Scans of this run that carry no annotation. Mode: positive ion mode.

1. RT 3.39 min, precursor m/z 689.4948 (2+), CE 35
strong (>30%): 691.513
weak (<5%): 173.457 353.231 409.257

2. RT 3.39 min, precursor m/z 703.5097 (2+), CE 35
strong (>30%): 133.086 173.454 173.464 177.112
medium (5-30%): 131.071 175.097 199.125 221.139 341.343 353.218 828.517 911.687 1124.821 1212.875

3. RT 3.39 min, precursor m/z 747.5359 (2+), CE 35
strong (>30%): 133.086 173.457 177.112
medium (5-30%): 184.074 221.139 297.315 341.342 353.218 385.369 730.537 747.541 1256.908 1257.900 1345.953

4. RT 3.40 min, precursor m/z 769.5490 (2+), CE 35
strong (>30%): 133.086 173.459 177.112
medium (5-30%): 175.097 221.139 265.333 341.343 353.218 640.295 761.534 769.547 1256.912 1257.902 1301.937

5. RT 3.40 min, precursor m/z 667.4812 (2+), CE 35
strong (>30%): 133.086 173.461 177.112
medium (5-30%): 147.340 147.351 147.361 147.370 147.380 221.139 239.149 313.311 357.337 828.517 872.548

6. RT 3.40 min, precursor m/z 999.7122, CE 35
strong (>30%): 999.711
weak (<5%): 99.022 111.078 111.081 126.835 142.072 167.972 223.799 445.374

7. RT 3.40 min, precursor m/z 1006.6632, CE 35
strong (>30%): 163.112 219.175 321.134 377.197 415.176 471.239 580.760 599.322 635.249 653.260 691.312 709.323 747.376 817.096

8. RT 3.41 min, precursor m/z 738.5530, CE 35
strong (>30%): 87.044 112.048 116.079 121.907 128.840 133.086 134.961 135.906 148.039 164.216 165.849 263.969 442.956 531.050

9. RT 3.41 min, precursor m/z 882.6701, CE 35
strong (>30%): 133.086 189.136 199.879 217.942 220.762 274.034 276.133 313.159 328.321 467.930 497.124 513.085 583.499 663.520

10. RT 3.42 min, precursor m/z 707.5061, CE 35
strong (>30%): 707.498
medium (5-30%): 619.421
weak (<5%): 84.969 89.060 156.933 217.924 232.734 442.251 545.954

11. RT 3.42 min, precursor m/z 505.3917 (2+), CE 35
strong (>30%): 133.086 173.460 177.112
medium (5-30%): 155.100 199.126 221.139 341.342 353.218 362.223 459.280 503.306 547.334 591.358 635.385

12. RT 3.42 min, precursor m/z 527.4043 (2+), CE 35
strong (>30%): 133.086 173.456 173.465 177.113 339.290 493.390
medium (5-30%): 109.101 199.126 221.139 229.144 384.237 385.370 510.411 608.389

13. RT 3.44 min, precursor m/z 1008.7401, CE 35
strong (>30%): 99.139 103.952 108.857 121.032 122.974 136.029 136.168 159.965 289.754 327.380 446.876 477.878 488.328 879.285

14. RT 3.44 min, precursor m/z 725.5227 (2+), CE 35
strong (>30%): 133.086 173.464 177.112 221.139
medium (5-30%): 173.454 199.126 229.652 265.165 341.342 353.218 725.523 1124.819 1212.865 1213.871

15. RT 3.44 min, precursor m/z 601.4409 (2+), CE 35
strong (>30%): 133.086 173.456 173.465 177.112
medium (5-30%): 117.091 134.089 221.139 371.091 469.823 594.114 959.308 960.044 1105.890 1126.970

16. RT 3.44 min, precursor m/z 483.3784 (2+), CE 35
strong (>30%): 133.086 173.457 177.112
medium (5-30%): 175.097 199.125 221.139 283.175 284.179 340.210 340.712 459.282 466.384 503.307 547.334

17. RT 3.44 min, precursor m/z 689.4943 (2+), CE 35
strong (>30%): 691.514

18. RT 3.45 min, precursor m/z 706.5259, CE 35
strong (>30%): 89.060 133.087 188.215 396.393 450.450 669.587

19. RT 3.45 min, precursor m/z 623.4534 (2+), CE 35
strong (>30%): 133.086 173.455 173.464 177.112 221.139
medium (5-30%): 117.091 184.073 243.151 313.309 614.680 828.512 1075.521 1096.796 1246.715

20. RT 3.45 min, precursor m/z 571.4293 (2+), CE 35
strong (>30%): 133.086 173.462 177.112 554.433
medium (5-30%): 199.126 221.138 353.218 355.471 372.231 428.263 547.331 635.383 660.198 965.473

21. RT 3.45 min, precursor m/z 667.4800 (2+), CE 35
strong (>30%): 133.086 173.458
medium (5-30%): 149.950 173.467 177.112 203.200 221.139 245.927 255.649 436.325 524.616 555.374 781.604 995.124

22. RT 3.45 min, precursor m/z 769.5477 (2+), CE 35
strong (>30%): 133.086 147.353 147.363 173.461 177.112
medium (5-30%): 147.334 147.373 211.129 221.139 428.323 875.366 925.485 1003.369 1144.833

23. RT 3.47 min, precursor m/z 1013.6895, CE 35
strong (>30%): 1013.691
medium (5-30%): 180.842 202.773 265.748 292.873 363.967 423.944 486.694 746.088 817.206
weak (<5%): 112.150 206.025 210.869 252.901

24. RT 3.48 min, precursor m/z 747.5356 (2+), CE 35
strong (>30%): 133.086 173.461 177.112
medium (5-30%): 132.107 148.439 160.085 184.073 197.615 200.062 221.138 732.994 747.540 916.416 1291.377

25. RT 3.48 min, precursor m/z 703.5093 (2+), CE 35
strong (>30%): 133.086 173.455 173.464 177.112
medium (5-30%): 131.070 206.264 221.138 265.165 341.342 355.072 385.368 819.505 916.559 1348.644

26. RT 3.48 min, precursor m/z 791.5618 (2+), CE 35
strong (>30%): 133.086 173.460 177.112 184.073 791.573
medium (5-30%): 199.126 221.139 265.164 270.266 341.343 385.371 774.567 783.551 1169.850

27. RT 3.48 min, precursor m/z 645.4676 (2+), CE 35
strong (>30%): 133.086 173.464 177.112 645.472
medium (5-30%): 117.091 147.334 147.343 147.352 147.363 173.455 184.073 221.138 313.311 966.096

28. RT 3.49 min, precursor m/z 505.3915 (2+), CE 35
strong (>30%): 133.086 173.460 177.112
medium (5-30%): 134.089 155.099 199.126 221.139 265.165 362.223 362.726 503.310 547.333 591.358 635.385

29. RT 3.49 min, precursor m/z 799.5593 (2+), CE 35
strong (>30%): 133.086 173.459 177.112 184.074 799.558
medium (5-30%): 147.354 147.364 147.374 199.126 221.139 309.192 313.310 357.338 791.550

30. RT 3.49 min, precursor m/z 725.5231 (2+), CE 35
strong (>30%): 133.086 173.460 177.112
medium (5-30%): 175.096 199.125 221.138 341.343 377.908 650.118 725.522 960.591 1213.873 1222.161 1433.020

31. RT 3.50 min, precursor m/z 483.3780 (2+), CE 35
strong (>30%): 133.086 173.461 177.112
medium (5-30%): 173.452 195.123 199.125 221.139 283.175 284.178 340.210 380.462 466.384 503.307 547.334

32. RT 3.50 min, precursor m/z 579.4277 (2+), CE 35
strong (>30%): 133.086 173.459 177.112
medium (5-30%): 147.336 147.356 147.365 199.126 221.138 313.310 353.217 357.338 450.278 740.463 920.693

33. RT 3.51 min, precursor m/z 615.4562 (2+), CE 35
strong (>30%): 133.086 173.456 173.465 177.112
medium (5-30%): 117.091 133.091 199.126 221.139 365.687 559.897 598.463 696.442 906.701 1114.623

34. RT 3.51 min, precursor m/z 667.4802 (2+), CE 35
strong (>30%): 133.086 173.461 177.112
medium (5-30%): 221.139 309.190 313.311 353.218 357.337 397.248 587.706 590.116 658.968 667.478 1053.775

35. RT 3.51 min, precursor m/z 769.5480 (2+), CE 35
strong (>30%): 133.086 173.454 173.463
medium (5-30%): 156.576 177.112 213.472 243.152 245.841 250.106 520.929 652.735 1058.424 1300.350 1432.667

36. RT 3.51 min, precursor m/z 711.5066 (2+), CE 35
strong (>30%): 133.086 147.357 173.460 177.112 221.139
medium (5-30%): 147.328 147.337 147.346 147.366 199.126 313.311 357.337 874.637 1262.994

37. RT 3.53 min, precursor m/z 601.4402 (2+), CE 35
strong (>30%): 133.086 147.360 173.457 177.113
medium (5-30%): 147.332 147.340 147.350 147.370 245.887 362.697 449.947 450.250 837.496 1152.875

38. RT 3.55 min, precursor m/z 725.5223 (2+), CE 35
strong (>30%): 133.086 173.456 177.112
medium (5-30%): 131.070 173.465 175.097 219.123 221.139 243.152 341.342 424.150 554.454 770.056 960.580

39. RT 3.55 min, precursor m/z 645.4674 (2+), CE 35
strong (>30%): 133.086 173.461 177.112
medium (5-30%): 117.091 133.762 134.090 221.139 283.175 353.218 357.589 482.962 672.734 1073.300 1267.465

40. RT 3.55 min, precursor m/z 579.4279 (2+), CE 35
strong (>30%): 133.086 173.457 177.112
medium (5-30%): 117.091 173.466 199.125 221.139 243.152 265.164 635.388 696.438 723.438 829.517 876.674

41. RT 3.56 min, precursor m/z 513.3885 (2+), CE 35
strong (>30%): 133.086 173.457 177.112
medium (5-30%): 173.466 199.126 221.139 243.043 283.175 326.818 336.804 384.235 591.478 653.426 680.411

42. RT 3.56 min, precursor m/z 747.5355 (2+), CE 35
strong (>30%): 133.086 173.456 177.112 184.074 749.537
medium (5-30%): 134.089 173.465 199.126 221.139 730.538 731.537 740.026 749.039 1214.880

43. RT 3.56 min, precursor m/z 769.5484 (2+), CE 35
strong (>30%): 133.086 173.458 177.112
medium (5-30%): 131.070 161.117 199.125 221.139 283.176 309.192 341.342 353.218 769.542 1092.668 1256.902

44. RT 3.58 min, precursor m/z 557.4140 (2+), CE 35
strong (>30%): 133.086 173.460 177.112 221.139
medium (5-30%): 117.091 134.089 199.126 243.152 311.260 373.234 428.264 428.764 549.397 829.518

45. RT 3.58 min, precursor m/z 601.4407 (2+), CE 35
strong (>30%): 133.086 173.455 177.112
medium (5-30%): 131.070 134.089 173.465 199.125 221.138 221.640 313.312 437.684 741.465 915.283 965.709

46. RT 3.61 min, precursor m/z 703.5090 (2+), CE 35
strong (>30%): 133.086 173.457 177.112 221.139
medium (5-30%): 173.467 309.191 341.343 385.369 686.515 695.496 828.513 872.545 1169.851 1213.880

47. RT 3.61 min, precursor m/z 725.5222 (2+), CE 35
strong (>30%): 133.086 173.461 177.112
medium (5-30%): 199.125 221.139 309.191 341.342 397.245 717.508 725.522 960.596 1124.824 1212.868 1256.901

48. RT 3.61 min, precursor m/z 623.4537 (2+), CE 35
strong (>30%): 133.086 173.457 177.112 221.139
medium (5-30%): 117.091 131.071 161.118 173.466 199.125 265.165 309.190 785.497 811.487 876.661

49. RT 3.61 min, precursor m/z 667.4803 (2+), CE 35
strong (>30%): 133.086 173.460 177.112 221.139
medium (5-30%): 199.126 243.151 283.176 313.312 659.462 667.474 828.514 1008.744 1052.771 1096.797

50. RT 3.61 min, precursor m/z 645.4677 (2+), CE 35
strong (>30%): 133.086 147.360 173.455 173.465 177.112
medium (5-30%): 147.340 147.351 147.370 319.948 332.085 511.884 593.664 829.526 1134.840

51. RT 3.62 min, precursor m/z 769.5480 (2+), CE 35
strong (>30%): 133.086 173.459 177.112
medium (5-30%): 131.070 134.089 199.126 221.139 341.344 385.369 397.246 769.543 1004.616 1036.784 1212.880

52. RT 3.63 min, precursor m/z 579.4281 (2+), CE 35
strong (>30%): 133.086 173.462 177.112
medium (5-30%): 117.091 199.126 221.139 313.311 740.468 784.494 828.517 920.689 921.696 964.719 965.714

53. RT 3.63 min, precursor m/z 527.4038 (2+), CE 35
strong (>30%): 133.086 173.463 177.112 229.144 339.290 493.390
medium (5-30%): 173.454 199.126 199.628 221.139 327.202 328.205 384.739 511.412

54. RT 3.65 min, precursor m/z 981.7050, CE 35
strong (>30%): 981.700
medium (5-30%): 99.914 327.214 923.825
weak (<5%): 98.997

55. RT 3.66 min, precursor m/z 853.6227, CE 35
strong (>30%): 118.104 121.049 133.837 175.209 303.842 319.800 362.736 379.151 452.355 536.638

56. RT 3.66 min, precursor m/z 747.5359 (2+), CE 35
strong (>30%): 133.086 173.464 177.112 221.139
medium (5-30%): 173.454 199.126 309.191 341.343 385.368 730.542 739.020 739.526 747.543 1257.909

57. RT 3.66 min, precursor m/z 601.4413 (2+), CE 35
strong (>30%): 133.086 173.459 177.112
medium (5-30%): 117.091 161.117 199.126 203.830 221.139 304.416 309.191 313.310 318.030 811.261 919.317

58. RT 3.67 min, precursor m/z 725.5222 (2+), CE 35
strong (>30%): 133.086 173.463 177.112 221.139
medium (5-30%): 173.454 199.126 243.152 265.166 341.342 385.369 725.520 872.553 961.598 1213.873

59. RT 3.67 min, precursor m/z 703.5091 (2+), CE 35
strong (>30%): 133.086 147.355 173.461 177.112
medium (5-30%): 147.336 147.345 147.366 147.374 147.384 199.125 341.342 532.668 640.286 800.470

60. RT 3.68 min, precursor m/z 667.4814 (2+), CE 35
strong (>30%): 133.086 173.461 177.112
medium (5-30%): 199.125 221.139 243.152 309.192 313.311 353.218 397.245 667.482 784.493 811.488 1096.794

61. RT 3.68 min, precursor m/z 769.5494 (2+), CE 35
strong (>30%): 133.086 177.112
medium (5-30%): 131.070 147.359 173.458 199.125 221.139 283.176 341.343 353.219 385.369 761.538 769.545 1256.904

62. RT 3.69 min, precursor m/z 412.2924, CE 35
strong (>30%): 64.959 87.044 193.929 210.179 221.188 256.028

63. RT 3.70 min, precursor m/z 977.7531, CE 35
strong (>30%): 114.156 132.149 176.030 212.094 416.260 549.311

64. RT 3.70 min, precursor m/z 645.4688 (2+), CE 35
strong (>30%): 133.086 173.461 177.112
medium (5-30%): 117.091 134.089 199.126 199.627 221.138 265.165 283.177 313.309 461.287 637.456 1097.794

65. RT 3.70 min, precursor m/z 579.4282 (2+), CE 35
strong (>30%): 133.086 173.456 177.112
medium (5-30%): 117.091 173.466 199.126 221.139 243.153 283.175 313.310 450.277 635.385 696.436 723.437

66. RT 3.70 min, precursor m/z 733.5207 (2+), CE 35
strong (>30%): 133.086 173.462 177.112 221.139
medium (5-30%): 131.070 147.353 147.364 184.074 199.125 243.152 313.310 357.338 1229.874 1273.892

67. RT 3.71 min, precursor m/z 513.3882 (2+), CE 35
strong (>30%): 133.086 173.462 177.112 327.202
medium (5-30%): 134.089 173.454 199.126 221.139 318.793 328.205 384.237 496.394 591.359 635.386

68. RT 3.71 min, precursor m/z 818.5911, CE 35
strong (>30%): 184.074
medium (5-30%): 125.000 800.582 818.593
weak (<5%): 89.060 133.086 718.504 801.624

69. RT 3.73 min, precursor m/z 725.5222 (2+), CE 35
strong (>30%): 133.086 173.455 173.465 177.112 221.139
medium (5-30%): 131.070 199.126 265.165 341.341 353.219 385.369 1004.624 1124.823 1256.908

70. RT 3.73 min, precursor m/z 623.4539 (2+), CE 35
strong (>30%): 133.086 173.464 177.112 221.139
medium (5-30%): 117.091 134.090 173.454 199.125 313.310 504.009 586.978 965.724 1056.384 1069.754

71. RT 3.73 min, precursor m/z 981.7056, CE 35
strong (>30%): 981.701
medium (5-30%): 119.149 206.937 286.159 616.502 692.962

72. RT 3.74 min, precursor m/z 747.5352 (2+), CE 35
strong (>30%): 133.086 173.462 177.112 184.074 749.538
medium (5-30%): 134.089 221.139 341.344 558.222 669.388 731.543 749.039 830.525 1078.270

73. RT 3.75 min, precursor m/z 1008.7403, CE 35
strong (>30%): 99.945 111.971 133.086 135.117 140.885 169.944 190.170 304.303 322.124 396.899 811.654 887.565

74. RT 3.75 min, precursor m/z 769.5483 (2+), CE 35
strong (>30%): 133.086 173.462 177.112
medium (5-30%): 147.360 221.139 265.166 341.342 353.217 385.369 441.269 761.035 769.555 916.572 1256.903

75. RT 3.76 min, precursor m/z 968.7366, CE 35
strong (>30%): 109.101 133.086 146.160 172.148 224.276 238.850 276.133 307.231 520.719 615.009 644.956 663.458 948.891

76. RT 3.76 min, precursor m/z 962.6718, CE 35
strong (>30%): 962.676
medium (5-30%): 147.126 158.135 194.804 255.985 265.115 380.382 415.174 471.238 527.302 564.017 637.302 807.738

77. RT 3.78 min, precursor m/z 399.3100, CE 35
strong (>30%): 399.309
weak (<5%): 91.012 114.123 115.063 122.114 197.232 296.295 318.848 319.714 365.841

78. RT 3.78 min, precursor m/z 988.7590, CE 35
strong (>30%): 988.752
medium (5-30%): 109.101 136.828 143.142 277.217 278.886 426.226 463.765 467.373 505.356 589.483 689.498 690.502 879.892

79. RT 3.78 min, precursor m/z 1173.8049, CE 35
strong (>30%): 1173.807
weak (<5%): 179.086 210.012 304.205 327.835 341.403 400.768 434.161 1083.756

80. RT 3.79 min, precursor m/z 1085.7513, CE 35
strong (>30%): 1085.755
weak (<5%): 174.113 183.209 227.201 266.994 331.119 333.814 654.735 759.844 770.102 902.930 1017.727

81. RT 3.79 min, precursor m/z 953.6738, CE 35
strong (>30%): 953.676
weak (<5%): 105.962 105.967 133.086 155.866 273.962 302.180 311.255 317.952 331.188 434.830

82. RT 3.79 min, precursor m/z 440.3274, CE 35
strong (>30%): 404.351
medium (5-30%): 376.320 440.327
weak (<5%): 115.075 404.320

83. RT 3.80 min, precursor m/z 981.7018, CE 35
strong (>30%): 981.701
medium (5-30%): 451.230 615.501 736.493 893.611
weak (<5%): 130.027 306.085 439.747 442.087 533.424 599.694 629.480 663.851 963.693

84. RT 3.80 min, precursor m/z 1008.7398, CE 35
strong (>30%): 109.918 109.972 120.868 133.086 155.107 194.241 238.916 294.712 408.720 486.066

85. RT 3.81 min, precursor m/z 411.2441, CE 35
strong (>30%): 88.871 195.193 224.189 231.101 270.125 271.792 329.178

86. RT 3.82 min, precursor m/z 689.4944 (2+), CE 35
strong (>30%): 691.512
medium (5-30%): 184.074
weak (<5%): 173.462 353.231 409.258 575.391

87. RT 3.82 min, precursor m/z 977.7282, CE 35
strong (>30%): 977.727
medium (5-30%): 647.487 721.487
weak (<5%): 109.101 353.231

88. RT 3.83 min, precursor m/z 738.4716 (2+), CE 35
strong (>30%): 738.477
medium (5-30%): 173.459 670.473 1437.957 1453.957
weak (<5%): 147.354 147.364 147.375 439.271 521.350 533.420 703.514 1438.949 1454.962

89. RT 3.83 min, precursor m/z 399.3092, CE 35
strong (>30%): 399.309
weak (<5%): 71.086 90.977 296.295 318.845

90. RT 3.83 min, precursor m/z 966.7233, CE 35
strong (>30%): 121.101 123.004 128.871 131.085 133.086 235.073 291.196 293.211 496.138 500.838 537.650 715.613 879.379 915.204

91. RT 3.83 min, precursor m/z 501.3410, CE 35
strong (>30%): 501.341
weak (<5%): 319.136 341.008

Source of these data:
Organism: Homo sapiens
Instrument: Obitrap ID-X Tribrid
Time: 2-10 days (fresh, pre-placement)
Material: tibial bone
Clinical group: deceased body donor
Decomposition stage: Fresh
Method: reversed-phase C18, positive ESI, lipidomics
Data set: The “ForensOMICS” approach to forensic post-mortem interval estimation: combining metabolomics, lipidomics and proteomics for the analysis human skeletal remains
